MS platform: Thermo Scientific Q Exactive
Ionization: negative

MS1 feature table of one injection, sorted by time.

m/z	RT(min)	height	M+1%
586.999	14.93	7.6e4	-
703.010	14.95	3.8e5	-
826.515	14.95	1.8e5	-
755.993	14.95	1.8e5	-
140.977	14.95	1.6e5	-
513.488	14.95	7.8e4	-
593.029	14.95	7.5e4	-
751.481	14.97	3.3e5	-
616.997	14.97	3.2e5	-
781.003	14.97	2.6e5	-
280.978	14.97	2.5e5	-
878.997	14.97	2.4e5	77
769.524	14.97	2.0e5	-
674.979	14.97	1.9e5	-
135.045	14.97	1.8e5	-
140.798	14.97	8.1e4	-
755.354	14.97	6.6e4	-
426.737	14.97	5.4e4	-
659.000	15.00	3.7e5	-
534.493	15.00	3.5e5	-
305.083	15.00	2.0e5	-
387.112	15.00	1.7e5	-
673.990	15.00	9.6e4	-
592.027	15.02	3.3e5	-
82.003	15.02	2.8e5	-
554.014	15.02	2.6e5	-
691.185	15.02	2.2e5	-
463.012	15.02	1.9e5	-
633.978	15.02	1.6e5	-
470.355	15.02	6.9e4	-
72.072	15.02	5.7e4	-
897.496	15.03	3.5e5	-
141.048	15.03	3.0e5	-
471.008	15.03	2.5e5	-
945.008	15.03	2.3e5	-
292.011	15.03	1.8e5	-
526.987	15.03	1.6e5	-
142.966	15.03	1.4e5	-
592.975	15.03	1.1e5	-
141.235	15.03	9.6e4	-
577.547	15.03	9.2e4	-
826.014	15.04	4.2e5	-
882.050	15.04	8.2e4	-
125.993	15.04	7.8e4	-
99.037	15.04	5.7e4	-
785.014	15.05	4.5e5	-
662.009	15.05	3.4e5	-
362.981	15.06	3.4e5	-
621.008	15.06	2.8e5	-
996.987	15.06	9.1e4	-
908.518	15.06	8.8e4	-
985.507	15.07	4.0e5	-
987.011	15.07	3.4e5	-
963.051	15.07	3.4e5	-
635.991	15.07	3.1e5	-
703.512	15.07	2.4e5	-
306.196	15.07	2.2e5	-
662.999	15.07	1.0e5	-
224.130	15.07	1.0e5	-
319.038	15.07	8.3e4	-
837.996	15.07	3.5e5	-
227.086	15.07	7.9e4	-
97.026	15.07	6.7e4	-
687.520	15.07	6.2e4	-
308.030	15.08	4.3e5	-
892.026	15.08	4.1e5	-
921.046	15.08	4.0e5	-
633.546	15.08	3.4e5	-
718.046	15.08	3.3e5	-
744.513	15.08	2.5e5	-
388.274	15.08	2.3e5	-
155.032	15.08	2.0e5	-
304.963	15.08	2.0e5	-
124.001	15.09	4.3e5	-
781.002	15.09	3.4e5	-
632.529	15.09	3.2e5	-
158.939	15.09	2.4e5	-
800.047	15.09	2.3e5	-
82.003	15.09	2.3e5	-
785.514	15.09	2.1e5	-
714.427	15.09	2.0e5	-
949.520	15.09	1.9e5	-
662.510	15.09	1.8e5	-
469.707	15.09	1.0e5	-
85.595	15.09	8.8e4	-
704.010	15.09	7.1e4	-
867.518	15.10	2.3e5	-
209.999	15.10	2.2e5	-
292.003	15.10	1.8e5	-
674.538	15.11	3.4e5	-
387.784	15.12	2.0e5	-
690.993	15.12	7.8e4	-
769.524	15.13	2.3e5	-
511.025	15.13	1.6e5	-
860.993	15.14	3.7e5	-
632.523	15.14	2.9e5	-
140.008	15.14	1.6e5	-
669.002	15.14	9.2e4	-
687.019	15.15	4.1e5	-
715.651	15.15	2.0e5	-
